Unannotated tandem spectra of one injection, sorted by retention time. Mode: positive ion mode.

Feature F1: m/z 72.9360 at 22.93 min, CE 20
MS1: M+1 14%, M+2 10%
47.019 18
51.441 18
52.099 18
55.933 100
56.984 18
68.574 18

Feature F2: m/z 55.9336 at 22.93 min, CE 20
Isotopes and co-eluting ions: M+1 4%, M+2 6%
55.933 100

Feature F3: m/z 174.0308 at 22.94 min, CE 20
54.078 28
72.935 100
76.905 28
79.048 28
83.032 28
144.810 28

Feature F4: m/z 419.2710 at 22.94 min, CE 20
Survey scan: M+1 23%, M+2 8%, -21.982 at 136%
53.010 18
80.971 18
87.902 18
105.904 18
127.035 18
143.840 18
184.962 22
193.850 18
202.047 57
230.824 18
270.280 18
306.174 18
310.900 18
320.749 71
326.863 18
330.876 100
359.208 59
419.270 57

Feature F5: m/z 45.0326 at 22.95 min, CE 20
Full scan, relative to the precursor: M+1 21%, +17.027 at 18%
45.525 100

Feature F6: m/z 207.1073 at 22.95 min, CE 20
80.957 20
97.040 20
115.067 20
117.010 100
169.045 20

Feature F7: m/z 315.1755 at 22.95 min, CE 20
42.046 15
61.037 100
115.911 15
123.911 15
130.910 78
133.910 47
136.845 15
170.032 15
177.099 59
177.189 15
182.148 15
184.015 93
199.861 32
201.039 15
206.235 15
209.255 15
210.923 47
298.036 81

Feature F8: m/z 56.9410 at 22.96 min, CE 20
45.114 100
49.668 100
52.135 100
53.093 100
53.726 100

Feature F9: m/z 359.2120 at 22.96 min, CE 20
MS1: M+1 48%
42.987 15
58.072 38
61.038 37
63.993 15
85.101 100
96.015 15
118.051 15
142.820 15
142.839 15
149.009 20
149.055 25
154.949 90
206.825 15
209.963 47
251.173 15
261.960 15
301.139 53
319.056 15

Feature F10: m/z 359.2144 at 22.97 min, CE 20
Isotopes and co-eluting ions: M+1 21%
85.099 81
89.072 35
118.910 35
133.910 100
177.796 38
213.191 35
259.213 35
280.183 35
289.721 35
294.942 35
318.338 35

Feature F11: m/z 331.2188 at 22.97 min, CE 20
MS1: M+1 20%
55.934 79
57.068 48
120.951 39
126.944 61
146.973 48
148.987 97
157.934 62
173.969 51
177.124 90
178.917 52
191.951 43
208.937 39
208.953 74
228.960 62
229.950 56
246.956 51
314.017 100
331.219 57

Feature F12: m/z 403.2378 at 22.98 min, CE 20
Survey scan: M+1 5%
40.067 15
72.937 97
81.021 15
141.153 15
167.970 61
180.216 15
187.973 68
218.885 15
281.078 15
282.863 15
299.364 15
316.098 15
319.789 15
341.127 15
342.708 15
382.142 15
387.667 15
403.238 100

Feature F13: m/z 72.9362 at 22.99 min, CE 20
43.262 21
49.412 19
55.933 100
66.556 19

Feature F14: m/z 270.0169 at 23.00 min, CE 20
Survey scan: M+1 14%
74.107 14
138.942 45
150.934 100
165.165 14
177.201 14
196.941 14
254.246 83

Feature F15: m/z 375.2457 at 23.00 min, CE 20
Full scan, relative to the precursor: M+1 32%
47.910 2
48.062 2
97.956 2
141.834 2
158.131 2
171.824 2
183.883 2
230.893 10
237.035 2
237.907 2
243.148 2
375.244 100

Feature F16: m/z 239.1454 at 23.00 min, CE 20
41.038 22
45.033 100
46.290 4
49.982 4
51.157 4
51.303 4
55.016 24
55.964 4
56.660 4
56.940 13
58.311 4
59.049 43
65.834 4
70.038 4
79.504 4
83.675 4
133.083 21

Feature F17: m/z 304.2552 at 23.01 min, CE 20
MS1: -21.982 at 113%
89.037 24
98.083 24
107.084 74
114.136 24
138.958 24
144.006 24
158.927 24
183.934 50
210.238 24
216.252 24
216.756 24
243.960 50
244.908 24
245.911 100
273.281 24

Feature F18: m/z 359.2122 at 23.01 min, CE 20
45.033 69
58.915 15
69.981 15
103.895 15
127.034 92
134.005 15
138.126 15
155.857 17
156.159 15
175.802 15
210.003 68
272.993 80
295.828 15
317.035 100
322.039 15
353.664 15

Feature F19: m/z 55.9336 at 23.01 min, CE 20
45.940 6
52.237 6
55.933 100

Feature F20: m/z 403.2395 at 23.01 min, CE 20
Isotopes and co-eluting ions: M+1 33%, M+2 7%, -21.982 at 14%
42.005 15
55.933 53
98.952 63
123.859 15
137.126 15
225.862 15
240.923 15
242.741 15
246.103 15
285.117 15
295.720 15
312.873 58
316.084 15
361.205 51
365.147 15
380.049 15
380.123 15
403.237 100

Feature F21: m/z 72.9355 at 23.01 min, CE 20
52.843 26
55.933 100
55.947 38
62.640 26
66.889 26

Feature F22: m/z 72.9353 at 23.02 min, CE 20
43.844 9
52.519 9
54.189 9
55.934 100

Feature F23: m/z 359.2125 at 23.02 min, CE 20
143.859 24
171.210 24
217.752 24
223.246 24
242.095 24
266.223 24
268.268 100
286.708 24
339.711 24
354.078 24

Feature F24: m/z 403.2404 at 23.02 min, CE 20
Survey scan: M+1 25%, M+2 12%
61.039 98
142.036 16
176.800 16
210.197 16
229.755 16
231.861 16
237.888 16
253.095 16
318.946 74
347.982 16
369.763 16
378.253 16
403.237 100

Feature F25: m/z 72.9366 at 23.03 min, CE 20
40.008 12
45.032 100
55.934 81
57.543 12
63.249 12
64.331 12
71.331 12
72.935 57

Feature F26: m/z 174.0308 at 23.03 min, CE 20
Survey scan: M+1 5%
46.035 22
52.958 22
54.057 22
55.933 68
71.956 100
80.035 22
88.965 22
147.009 83

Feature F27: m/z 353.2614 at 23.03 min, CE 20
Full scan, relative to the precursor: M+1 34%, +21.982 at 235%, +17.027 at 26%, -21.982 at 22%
45.034 100
76.001 6
105.934 19
124.009 6
144.085 40
168.956 21
201.770 6
212.906 6
215.130 6
235.902 14
257.268 6
294.834 36
297.024 6
308.836 6
309.101 6
310.149 6

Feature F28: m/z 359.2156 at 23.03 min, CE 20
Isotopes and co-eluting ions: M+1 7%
48.016 12
55.053 57
83.019 59
84.087 12
209.958 100
231.058 12
243.997 12
265.972 12
282.028 12
304.166 12
317.671 12
323.838 12
341.295 50
359.211 83

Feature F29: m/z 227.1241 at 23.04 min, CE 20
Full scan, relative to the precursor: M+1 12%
45.031 72
94.925 15
105.031 100
131.917 46
160.905 80
220.026 15

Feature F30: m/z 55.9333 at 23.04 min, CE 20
41.138 6
42.857 6
52.690 6
55.934 100

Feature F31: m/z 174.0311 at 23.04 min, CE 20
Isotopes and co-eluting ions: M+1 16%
41.544 100
42.818 100
44.864 100
55.614 100
59.118 100
69.868 100
72.354 100
81.198 100
84.690 100
106.958 100
162.778 100

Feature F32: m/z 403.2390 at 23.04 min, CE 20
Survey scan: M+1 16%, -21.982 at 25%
57.033 100
101.855 21
105.916 21
189.791 21
203.901 21
224.224 21
246.047 98
260.830 21
265.834 21
267.970 21
295.053 74
296.190 30
323.338 21
370.102 21
393.036 21
403.238 79

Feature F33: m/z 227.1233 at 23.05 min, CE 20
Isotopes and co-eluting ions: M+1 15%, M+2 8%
48.918 13
57.069 43
67.966 13
112.954 13
121.062 100
152.054 13
201.884 13
204.186 13

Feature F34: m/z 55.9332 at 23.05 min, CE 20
55.933 100
56.313 6

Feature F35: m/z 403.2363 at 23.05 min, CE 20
53.020 17
101.947 17
130.999 100
145.018 54
157.986 28
184.982 65
191.910 83
191.964 41
194.194 17
245.162 17
245.733 17
247.921 17
283.167 91
289.975 17
306.853 52
323.002 72
344.957 63
403.239 69

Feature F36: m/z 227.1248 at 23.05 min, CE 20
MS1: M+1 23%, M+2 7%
40.080 26
45.032 100
45.377 26
46.763 26
54.335 26
67.325 26
69.747 26
100.314 26
161.501 26
165.945 26
207.363 26
208.832 26

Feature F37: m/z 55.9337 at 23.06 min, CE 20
48.113 7
51.954 7
54.223 7
55.934 100

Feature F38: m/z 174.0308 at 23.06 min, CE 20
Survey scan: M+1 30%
50.020 100
75.075 100
138.165 100
139.830 100
150.016 100

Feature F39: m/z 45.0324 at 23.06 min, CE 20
40.455 100
41.649 100

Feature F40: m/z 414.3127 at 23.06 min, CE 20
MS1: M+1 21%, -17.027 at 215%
44.012 46
45.032 100
79.900 9
121.062 39
125.992 9
165.092 51
168.005 9
194.882 9
204.011 9
211.160 9
211.805 9
218.813 9
225.940 9
227.120 40
233.122 9
256.084 9
310.865 22
330.925 39

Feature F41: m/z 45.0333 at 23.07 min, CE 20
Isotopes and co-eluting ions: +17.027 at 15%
41.493 100
43.088 100

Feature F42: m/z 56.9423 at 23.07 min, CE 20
47.071 26
56.942 100

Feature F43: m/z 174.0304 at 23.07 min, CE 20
42.244 23
56.213 23
63.827 23
79.560 23
82.407 23
86.824 23
100.590 23
103.759 23
110.399 23
114.957 85
127.918 23
132.573 23
157.099 100

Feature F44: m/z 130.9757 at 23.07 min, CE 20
40.345 21
54.857 21
65.865 21
89.962 100

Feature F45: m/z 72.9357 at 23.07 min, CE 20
40.922 8
42.832 8
49.330 8
51.256 8
55.934 100
60.810 8
61.097 8
66.120 8

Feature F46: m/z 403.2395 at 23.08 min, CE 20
44.059 78
45.963 16
48.008 16
148.955 16
165.860 16
173.062 19
200.001 16
200.853 100
210.197 16
244.857 66
299.911 64
301.047 16
306.878 16
318.315 16
362.964 66
382.062 16

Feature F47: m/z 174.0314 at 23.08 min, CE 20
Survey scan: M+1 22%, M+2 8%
71.049 100
79.003 26
160.146 26
171.087 26

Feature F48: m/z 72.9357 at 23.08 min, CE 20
54.321 5
55.934 100
56.964 16
62.044 5
64.890 5
65.115 5
67.800 5

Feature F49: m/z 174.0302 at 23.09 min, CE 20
41.753 16
50.293 16
54.821 16
55.933 100
63.009 16
67.726 16
83.006 89
115.696 16
122.709 16
125.315 16
140.441 16

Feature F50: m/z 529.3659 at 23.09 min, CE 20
101.922 20
125.900 61
133.083 96
165.088 80
250.860 20
265.158 22
269.821 20
278.892 96
297.162 54
365.051 20
404.457 20
422.249 20
431.881 70
438.364 20
443.320 100
453.180 20
455.235 22
509.777 30

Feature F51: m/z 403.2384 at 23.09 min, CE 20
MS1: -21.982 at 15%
57.069 90
61.039 82
67.974 18
77.987 18
92.923 18
166.862 18
168.164 18
171.904 18
181.853 92
195.931 22
207.889 18
220.019 18
223.930 84
236.895 61
250.962 69
287.851 86
291.081 96
403.240 100

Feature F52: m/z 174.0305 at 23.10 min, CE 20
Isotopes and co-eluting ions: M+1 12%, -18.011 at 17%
44.992 48
53.058 11
55.935 100
63.000 22
99.935 11
124.977 11
133.165 11
151.077 11
169.880 11

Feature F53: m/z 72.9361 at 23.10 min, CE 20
45.640 29
55.933 100
59.273 29
64.865 29
67.499 29
67.936 29
72.936 77

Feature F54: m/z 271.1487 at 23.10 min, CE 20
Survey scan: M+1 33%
42.013 8
45.031 48
50.915 8
55.933 100
56.942 36
102.020 8
121.064 36
124.079 8
141.157 8
150.913 19
156.114 8
164.009 8
165.899 36
166.943 8
175.915 8
191.823 8
193.061 8
254.245 88

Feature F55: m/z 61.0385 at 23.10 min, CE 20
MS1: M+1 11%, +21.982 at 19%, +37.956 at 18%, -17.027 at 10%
41.720 12
43.984 100
47.037 12

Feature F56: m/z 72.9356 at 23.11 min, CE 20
40.455 30
53.865 30
55.871 30
55.932 100
64.565 30
66.118 30

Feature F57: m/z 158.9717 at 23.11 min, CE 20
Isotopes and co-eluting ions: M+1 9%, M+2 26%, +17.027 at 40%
42.111 11
43.020 24
44.277 11
53.665 11
56.941 100
61.461 11
64.114 11
69.850 11
81.189 11
151.792 11
152.556 11
152.585 11

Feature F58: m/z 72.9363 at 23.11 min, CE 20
44.836 6
53.854 6
55.933 48
64.202 6
71.026 6
72.936 100

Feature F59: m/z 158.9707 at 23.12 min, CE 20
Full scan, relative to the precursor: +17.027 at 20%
55.934 41
56.941 100
57.933 15
59.048 6
75.995 5
98.985 30
109.980 5
147.119 5

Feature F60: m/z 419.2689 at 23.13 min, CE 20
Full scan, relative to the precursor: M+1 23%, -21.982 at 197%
42.945 13
48.953 13
62.037 13
64.929 13
65.947 13
73.037 13
108.980 13
117.012 13
145.028 72
201.063 100
233.095 13
238.737 13
251.054 13
257.846 71
261.993 13
318.933 13
419.270 58

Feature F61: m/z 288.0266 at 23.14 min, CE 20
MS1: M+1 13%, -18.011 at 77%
72.878 20
105.070 100
132.902 91
209.934 48
210.124 20
281.131 20

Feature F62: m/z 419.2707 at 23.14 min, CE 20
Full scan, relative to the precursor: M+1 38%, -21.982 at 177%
43.959 14
69.926 14
113.931 14
114.116 16
120.979 14
150.143 14
237.878 73
244.857 14
265.040 14
308.151 14
311.896 60
316.848 14
333.164 95
345.039 14
372.737 14
379.249 52
419.274 100

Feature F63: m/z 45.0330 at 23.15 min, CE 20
44.976 100

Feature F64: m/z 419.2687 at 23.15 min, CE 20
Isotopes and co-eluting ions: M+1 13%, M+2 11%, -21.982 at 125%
80.114 10
84.078 10
86.962 10
140.124 10
206.229 10
211.060 10
216.104 10
242.820 17
249.800 10
303.342 10
311.288 71
359.811 35
360.671 38
362.818 10
419.268 100

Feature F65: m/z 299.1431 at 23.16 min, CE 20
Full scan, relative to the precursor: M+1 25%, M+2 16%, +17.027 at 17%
45.032 91
45.058 20
53.038 98
57.928 20
88.869 20
115.051 20
132.901 91
177.993 57
207.945 100
223.124 20
235.041 20
243.977 20
260.201 20
283.926 20
296.786 20

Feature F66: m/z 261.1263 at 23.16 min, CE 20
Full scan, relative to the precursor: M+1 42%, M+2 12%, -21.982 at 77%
55.933 100
84.959 30
116.889 8
159.943 32
204.013 8
214.908 8
261.127 98

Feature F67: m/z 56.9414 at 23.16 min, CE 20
41.981 21
42.420 21
44.811 21
51.375 21
56.941 100

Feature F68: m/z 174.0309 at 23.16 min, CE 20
54.057 24
55.948 100
77.096 24
80.991 24

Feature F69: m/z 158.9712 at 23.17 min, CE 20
44.019 4
55.936 17
56.941 100
59.048 38
70.956 28
80.038 4
118.907 4
123.090 4

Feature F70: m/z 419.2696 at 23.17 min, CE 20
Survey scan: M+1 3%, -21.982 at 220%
85.965 9
93.977 9
97.984 9
181.906 9
189.172 9
205.858 31
212.890 9
220.101 9
230.831 9
267.264 41
276.721 9
283.260 25
316.266 9
342.260 9
359.217 25
359.243 33
396.315 9
419.268 100

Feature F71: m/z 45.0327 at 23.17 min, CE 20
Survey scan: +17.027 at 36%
43.624 23
44.013 100

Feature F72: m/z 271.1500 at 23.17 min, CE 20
45.039 82
57.069 100
57.933 30
79.053 67
115.051 29
119.968 44
131.974 30
141.860 10
144.111 60
162.896 30
166.892 10
183.912 46
208.951 38
214.213 10
227.947 63
251.064 10
254.242 80

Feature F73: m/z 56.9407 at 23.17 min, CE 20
40.271 100
49.432 100

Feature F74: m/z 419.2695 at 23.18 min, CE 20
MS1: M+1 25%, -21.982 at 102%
43.024 9
57.001 9
86.099 9
119.992 9
129.119 9
132.933 27
142.976 52
145.056 9
150.899 9
161.092 53
257.944 24
310.918 12
312.902 39
343.843 9
361.241 41
385.788 9
386.752 9
419.275 100

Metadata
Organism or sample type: Homo sapiens
Instrument: Bruker TIMS tof MS
Material: urine
Extract: untreated raw urine
Sample: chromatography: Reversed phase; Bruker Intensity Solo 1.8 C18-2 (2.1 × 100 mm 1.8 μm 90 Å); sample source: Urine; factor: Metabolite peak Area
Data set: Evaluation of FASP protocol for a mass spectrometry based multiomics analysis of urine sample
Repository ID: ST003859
